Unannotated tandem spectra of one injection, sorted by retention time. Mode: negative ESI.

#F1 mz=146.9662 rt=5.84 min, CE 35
mz,intensity
56.943,3
58.959,7
59.014,3
61.988,100
68.995,8
99.005,3
102.948,6
118.966,2

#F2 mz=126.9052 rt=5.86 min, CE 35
mz,intensity
60.013,2
75.876,2
77.101,2
80.916,5
83.050,4
126.905,100

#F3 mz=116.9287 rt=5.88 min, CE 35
mz,intensity
59.013,3
73.029,17
99.008,2
99.925,100
116.928,88

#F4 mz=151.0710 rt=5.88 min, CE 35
mz,intensity
86.051,34
88.067,100
106.077,91
151.070,38

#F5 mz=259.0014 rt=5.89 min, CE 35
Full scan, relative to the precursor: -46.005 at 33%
mz,intensity
58.959,15
102.948,38
145.975,8
146.938,20
154.992,100
174.998,54
192.989,20
196.984,8
221.842,10

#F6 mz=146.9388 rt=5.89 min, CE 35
mz,intensity
58.959,8
59.013,5
61.988,100
68.995,9
102.949,4
127.000,3

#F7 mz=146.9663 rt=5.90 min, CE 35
mz,intensity
56.943,4
58.959,8
59.014,4
61.988,100
68.995,12
102.948,5
122.002,2

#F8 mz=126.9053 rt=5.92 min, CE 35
mz,intensity
74.029,2
80.916,5
83.050,3
126.905,100

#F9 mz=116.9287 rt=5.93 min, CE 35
mz,intensity
59.014,4
73.029,21
90.009,3
99.925,100
116.928,96

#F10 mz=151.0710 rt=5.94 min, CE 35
mz,intensity
86.051,34
88.067,100
106.077,84
107.050,2
109.040,2
130.994,2
133.060,3
151.070,32

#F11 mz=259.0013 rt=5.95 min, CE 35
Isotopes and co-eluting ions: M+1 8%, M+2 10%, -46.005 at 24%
mz,intensity
101.046,6
102.948,44
114.938,8
132.991,7
140.885,9
146.938,39
154.992,100
162.182,7
174.998,77
192.989,25
236.806,7

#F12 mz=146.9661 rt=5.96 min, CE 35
mz,intensity
56.943,3
58.958,9
59.013,7
61.988,100
68.995,11
99.005,2
102.932,2
102.948,7

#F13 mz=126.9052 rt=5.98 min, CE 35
mz,intensity
80.917,4
83.050,2
86.025,1
126.905,100

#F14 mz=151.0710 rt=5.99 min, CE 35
mz,intensity
86.051,29
88.067,100
106.077,80
107.050,3
109.040,2
133.060,2
151.070,35

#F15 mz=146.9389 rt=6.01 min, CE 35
mz,intensity
56.943,2
58.959,10
59.014,5
61.988,100
68.995,9
78.999,3
90.971,2
99.005,3
102.931,3
102.948,10
127.000,2

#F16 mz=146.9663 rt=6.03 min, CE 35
mz,intensity
56.943,3
58.959,10
59.014,5
61.988,100
68.995,9
78.999,3
99.005,3
102.949,7
127.000,2

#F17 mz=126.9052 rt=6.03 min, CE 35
mz,intensity
52.020,1
54.952,1
58.060,1
75.968,1
80.916,5
83.050,3
83.055,2
102.956,1
107.130,2
126.905,100

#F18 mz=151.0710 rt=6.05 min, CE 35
mz,intensity
82.030,2
86.051,37
88.067,94
93.034,3
106.077,100
107.050,2
109.041,3
130.994,2
133.060,2
151.070,40

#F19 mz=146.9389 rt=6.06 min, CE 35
mz,intensity
56.943,3
58.959,7
59.014,4
61.988,100
68.995,6
78.999,3
99.005,2
102.949,6
118.966,3
127.000,3

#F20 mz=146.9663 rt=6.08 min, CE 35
mz,intensity
58.959,5
59.014,2
61.988,100
68.995,6
78.999,5
99.005,2
102.949,4
127.000,3

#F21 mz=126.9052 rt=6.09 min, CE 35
mz,intensity
83.050,3
113.116,2
117.000,2
126.905,100

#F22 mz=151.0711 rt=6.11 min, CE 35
mz,intensity
86.051,35
88.067,100
98.065,2
106.077,90
123.045,2
130.994,2
133.060,4
134.081,2
151.070,39

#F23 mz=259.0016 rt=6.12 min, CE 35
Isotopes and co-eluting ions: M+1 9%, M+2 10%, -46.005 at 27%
mz,intensity
58.959,5
59.013,5
89.989,4
102.948,33
138.048,4
145.008,7
145.923,4
146.938,22
154.992,100
170.987,4
174.998,45
178.925,4
190.993,5
192.989,8
195.005,7
238.995,5
259.001,5

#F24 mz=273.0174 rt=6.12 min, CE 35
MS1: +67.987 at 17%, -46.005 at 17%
mz,intensity
64.938,8
88.907,8
90.945,9
92.995,34
128.996,43
142.992,13
149.002,35
169.008,100
189.014,29
195.938,8
208.984,12
209.021,12
232.985,10

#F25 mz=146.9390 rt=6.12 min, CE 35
mz,intensity
58.959,5
59.013,3
61.988,100
68.995,6
78.999,6
99.005,2
102.948,4
118.966,3
127.000,3

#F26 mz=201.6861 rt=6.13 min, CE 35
mz,intensity
79.050,17
99.883,17
104.995,31
105.952,19
116.928,100
132.145,18
132.990,28
137.096,22
139.112,33
167.082,21
180.991,63
188.780,18

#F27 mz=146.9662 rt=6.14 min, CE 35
mz,intensity
58.959,6
61.988,100
68.995,5
78.999,7
99.005,3
102.948,4
118.966,2
127.000,2

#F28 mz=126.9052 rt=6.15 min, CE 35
mz,intensity
52.999,3
55.019,4
60.989,3
83.050,8
106.145,4
120.954,3
126.905,100

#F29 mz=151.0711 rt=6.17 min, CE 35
mz,intensity
86.051,39
88.067,100
90.998,2
106.077,83
107.050,2
109.040,2
133.060,2
151.070,36

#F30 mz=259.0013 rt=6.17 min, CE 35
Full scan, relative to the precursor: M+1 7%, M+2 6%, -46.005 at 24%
mz,intensity
57.933,3
58.959,5
80.065,3
81.045,3
102.948,18
133.914,3
142.993,3
145.008,9
146.938,14
146.986,4
154.992,100
160.057,3
170.986,5
174.998,70
187.029,3
192.989,6
195.005,12
198.982,7
206.031,3
223.838,4
251.135,3
259.001,8

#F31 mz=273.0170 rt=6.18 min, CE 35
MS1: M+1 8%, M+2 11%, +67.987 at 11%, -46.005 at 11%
mz,intensity
63.024,8
92.995,18
128.995,43
142.992,11
148.118,7
149.002,29
169.008,100
189.014,23
192.991,13
208.984,9
212.997,12
253.009,8
273.017,8

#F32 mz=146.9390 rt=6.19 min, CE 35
mz,intensity
56.943,2
58.959,6
59.013,3
61.988,100
68.995,4
78.999,5
99.005,2
102.948,7
127.000,2

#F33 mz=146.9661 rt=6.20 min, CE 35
mz,intensity
58.959,6
59.014,2
61.988,100
68.995,5
78.999,6
99.005,2
102.948,4
127.000,3

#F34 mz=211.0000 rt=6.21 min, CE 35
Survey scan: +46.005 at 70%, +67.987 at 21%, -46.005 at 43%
mz,intensity
54.998,5
59.089,5
60.987,5
63.054,5
68.995,7
92.995,25
104.995,93
142.992,39
170.987,100
190.994,18

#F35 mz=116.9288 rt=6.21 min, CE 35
mz,intensity
59.014,3
73.029,15
99.925,100
116.928,87

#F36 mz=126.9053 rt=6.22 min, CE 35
mz,intensity
54.918,3
78.067,3
83.050,5
84.962,3
114.929,3
126.904,100

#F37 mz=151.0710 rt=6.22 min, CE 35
mz,intensity
86.051,37
88.067,100
106.077,84
109.041,2
130.994,2
133.060,2
149.040,2
151.070,30

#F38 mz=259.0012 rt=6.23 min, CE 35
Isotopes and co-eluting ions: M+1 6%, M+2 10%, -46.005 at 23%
mz,intensity
58.959,6
76.872,3
102.948,21
104.996,3
128.996,3
130.992,3
145.008,5
146.938,15
154.992,100
170.986,8
174.998,72
192.988,6
195.005,17
198.982,5
238.994,6
259.000,5

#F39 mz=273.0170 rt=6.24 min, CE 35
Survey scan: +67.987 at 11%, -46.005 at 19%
mz,intensity
70.942,8
74.027,7
92.995,37
116.995,8
123.114,8
128.995,55
129.108,8
142.992,16
144.990,9
149.001,37
154.118,7
169.007,100
180.989,11
189.014,23
192.990,12
208.983,17
232.984,11
238.862,8

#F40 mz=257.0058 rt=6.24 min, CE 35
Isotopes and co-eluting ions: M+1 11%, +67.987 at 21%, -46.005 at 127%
mz,intensity
70.938,14
92.996,14
103.000,100
104.995,20
123.006,25
132.990,25
143.012,38
152.997,51
166.959,13
170.986,18
173.003,31
188.996,14
193.009,15
216.990,19
219.844,17
220.122,13
220.845,14
221.842,57
236.998,15
257.004,20

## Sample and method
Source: Homo sapiens
Acquired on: Thermo Orbitrap Fusion Lumos Tribrid
Study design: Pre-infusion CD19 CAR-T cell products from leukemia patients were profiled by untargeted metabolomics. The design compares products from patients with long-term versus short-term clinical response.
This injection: clinical group: leukemia; material: pre-infusion CD19 CAR-T cells; method: reversed-phase negative mode; outcome: Long term responders; sample source: CAR-T cells
Title: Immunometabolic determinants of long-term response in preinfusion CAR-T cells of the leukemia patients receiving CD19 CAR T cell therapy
